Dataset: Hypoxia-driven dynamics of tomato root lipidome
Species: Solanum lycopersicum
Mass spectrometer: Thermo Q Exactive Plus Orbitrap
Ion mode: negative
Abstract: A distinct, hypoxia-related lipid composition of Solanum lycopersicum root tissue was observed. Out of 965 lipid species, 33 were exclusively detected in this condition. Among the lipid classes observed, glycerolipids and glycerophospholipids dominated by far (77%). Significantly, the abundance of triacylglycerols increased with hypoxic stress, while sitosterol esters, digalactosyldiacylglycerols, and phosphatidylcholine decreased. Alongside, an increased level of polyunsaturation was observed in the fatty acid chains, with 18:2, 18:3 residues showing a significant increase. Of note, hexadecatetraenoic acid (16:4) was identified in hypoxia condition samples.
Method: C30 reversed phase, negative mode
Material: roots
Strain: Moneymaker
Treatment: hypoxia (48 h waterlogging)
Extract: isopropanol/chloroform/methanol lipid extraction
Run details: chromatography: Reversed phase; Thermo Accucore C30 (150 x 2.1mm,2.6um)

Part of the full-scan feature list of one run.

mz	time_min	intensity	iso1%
144.9796	5.59	6.5e4	-
148.9378	5.59	6.1e4	-
115.9600	5.61	7.5e4	-
144.9780	5.61	7.0e4	-
144.9166	5.63	8.4e4	-
115.9157	5.63	6.3e4	-
115.9152	5.63	8.0e4	-
100.9244	5.65	3.1e5	-
100.9244	5.68	3.0e5	-
115.9590	5.68	7.0e4	-
144.9164	5.70	9.0e4	-
112.9798	5.70	6.8e4	-
131.9143	5.71	2.9e5	-
112.9453	5.71	6.2e4	-
130.9276	5.71	2.1e5	-
115.8783	5.71	8.2e4	-
117.9176	5.75	3.7e5	-
115.9150	5.75	8.8e4	-
134.9205	5.78	1.2e5	-
113.0229	5.79	7.8e4	-
115.9602	5.79	7.8e4	-
134.9204	5.83	1.2e5	-
117.9349	5.83	5.1e5	-
144.8645	5.84	6.5e4	15
113.9248	5.86	5.6e5	-
100.9244	5.86	3.2e5	-
115.8781	5.86	7.1e4	-
118.9313	5.86	6.1e4	-
131.9143	5.87	2.9e5	-
144.9165	5.87	9.2e4	-
115.9151	5.87	8.6e4	-
115.8793	5.87	8.0e4	-
112.9800	5.87	7.5e4	-
144.8663	5.87	7.4e4	-
135.8935	5.87	7.3e4	-
112.9801	5.89	8.6e4	-
113.9875	5.90	2.9e5	-
112.9799	5.91	1.0e5	-
112.9454	5.92	1.1e5	-
158.9103	5.92	7.1e4	-
113.0225	5.94	1.3e5	-
501.3136	5.96	7.4e4	40
158.9896	5.97	8.5e4	-
113.0232	5.98	1.6e5	-
158.9673	5.98	8.3e4	-
115.9601	5.98	6.7e4	-
384.1608	5.99	6.4e4	-
158.9082	5.99	5.9e4	-
112.9801	6.01	1.3e5	-
112.9455	6.01	1.2e5	-
115.8792	6.01	7.4e4	-
113.9248	6.02	5.1e5	-
144.9281	6.02	6.3e4	-
142.9277	6.05	4.3e5	-
117.9349	6.07	4.8e5	-
113.0225	6.07	1.4e5	-
112.9874	6.07	1.3e5	-
113.9248	6.08	5.0e5	-
117.9176	6.08	3.1e5	-
145.0494	6.08	1.9e5	10
485.3482	6.10	1.1e5	30
158.9676	6.10	1.0e5	-
158.9896	6.10	1.0e5	-
112.9804	6.11	1.3e5	-
468.1427	6.11	7.6e4	-
137.0231	6.12	6.5e4	-
610.3904	6.14	7.2e4	55
159.0407	6.14	6.2e4	-
301.2383	6.15	8.3e4	27
248.9601	6.16	1.7e5	-
136.8903	6.16	1.5e5	-
112.9448	6.16	1.2e5	-
353.1637	6.16	8.4e4	-
135.8935	6.16	7.0e4	-
115.8782	6.16	6.4e4	-
514.1327	6.17	2.9e5	34
255.2327	6.17	1.0e5	-
398.1612	6.17	8.1e4	26
294.9501	6.17	7.1e4	-
113.9874	6.18	4.3e5	-
146.9222	6.18	1.7e5	-
342.8547	6.18	1.3e5	-
113.0239	6.20	9.2e4	-
112.9802	6.21	1.3e5	-
112.9455	6.23	1.1e5	-
115.8796	6.23	7.6e4	-
113.9248	6.24	5.6e5	-
158.9895	6.24	7.2e4	-
144.9164	6.24	6.7e4	-
115.9590	6.24	7.5e4	-
142.9277	6.25	4.7e5	-
112.9445	6.25	8.4e4	-
115.9151	6.27	7.4e4	-
144.9164	6.28	7.0e4	-
142.9277	6.29	5.8e5	-
117.9349	6.29	5.6e5	-
117.9176	6.29	3.1e5	-
142.9277	6.33	5.4e5	-
113.0234	6.33	1.2e5	-
144.9166	6.33	7.0e4	-
144.9164	6.33	6.8e4	-
100.9244	6.34	2.5e5	-
144.9775	6.34	6.1e4	-
117.9176	6.35	3.4e5	-
117.9237	6.35	1.2e5	-
115.9589	6.35	7.2e4	-
115.8783	6.36	7.1e4	-
144.8649	6.36	6.0e4	-
112.9447	6.37	8.9e4	-
146.9221	6.41	1.3e5	-
112.9804	6.41	1.2e5	-
596.3930	6.41	7.7e4	47
281.2484	6.41	6.6e4	28
381.1736	6.42	4.1e5	24
113.0230	6.42	1.3e5	-
540.1485	6.43	1.1e5	41
158.9812	6.43	6.7e4	-
248.9601	6.44	7.6e4	-
112.9800	6.45	1.0e5	-
112.9804	6.45	8.2e4	-
158.9896	6.45	7.3e4	-
327.2540	6.46	6.3e4	-
117.9176	6.48	2.8e5	-
115.9155	6.48	7.3e4	-
115.9604	6.48	6.0e4	-
112.9456	6.49	9.3e4	-
115.8785	6.49	7.1e4	-
144.8654	6.49	7.1e4	-
113.9248	6.51	5.5e5	-
117.9176	6.51	3.4e5	-
131.9143	6.51	2.7e5	-
144.9165	6.51	7.6e4	-
144.9281	6.53	8.4e4	-
115.9153	6.53	7.9e4	-
144.9781	6.53	7.1e4	-
118.9227	6.54	5.4e5	-
115.9592	6.54	8.2e4	-
100.9244	6.56	2.8e5	-
257.9083	6.57	2.2e5	-
179.8913	6.57	7.7e4	-
115.9151	6.58	8.6e4	-
144.9165	6.58	8.6e4	-
197.8557	6.58	6.3e4	-
335.9120	6.58	5.9e4	-
499.3638	6.59	3.4e5	38
173.9251	6.59	2.1e5	-
130.9276	6.62	2.1e5	-
113.9874	6.63	2.4e5	-
244.8483	6.63	6.5e4	-
508.3402	6.64	2.6e5	28
213.9178	6.64	6.6e4	-
301.9037	6.64	6.4e4	-
117.9176	6.67	3.2e5	-
115.8795	6.67	7.7e4	-
144.8667	6.67	6.8e4	-
293.8695	6.67	6.5e4	-
101.9322	6.69	3.1e5	-
131.9143	6.69	2.9e5	11
130.9276	6.69	2.3e5	-
144.9167	6.69	8.5e4	-
144.9281	6.69	8.3e4	-
144.9786	6.69	7.4e4	-
113.0227	6.71	1.2e5	-
115.9596	6.71	8.3e4	-
112.9443	6.71	8.4e4	-
190.9272	6.71	6.7e4	-
112.9801	6.73	9.8e4	-
158.9802	6.73	6.4e4	-
158.9673	6.73	6.4e4	-
158.9812	6.77	7.5e4	-
112.9803	6.79	1.2e5	-
112.9452	6.79	1.2e5	-
115.8786	6.79	7.6e4	-
158.9093	6.79	6.1e4	-
112.9873	6.81	1.2e5	-
142.9277	6.81	5.4e5	-
117.9176	6.81	3.4e5	-
112.9804	6.81	1.3e5	-
115.9151	6.81	8.9e4	-
115.9589	6.81	7.1e4	-
121.0280	6.86	1.3e5	-
142.9277	6.87	5.2e5	2
144.9793	6.87	6.1e4	-
113.0229	6.87	1.4e5	-
115.9597	6.87	8.6e4	-
159.0384	6.87	6.2e4	-
130.9276	6.88	1.9e5	-
115.9150	6.88	8.7e4	-
144.9174	6.88	6.5e4	-
112.9455	6.90	1.0e5	-
113.0228	6.90	1.4e5	-
121.0280	6.93	1.6e5	-
159.0388	6.93	6.3e4	-
414.1713	6.94	5.3e5	24
369.1735	6.94	3.1e5	19
112.9802	6.94	1.3e5	-
112.9457	6.94	1.3e5	-
309.2070	6.94	1.2e5	22
248.9600	6.94	1.1e5	-
115.8788	6.94	7.4e4	-
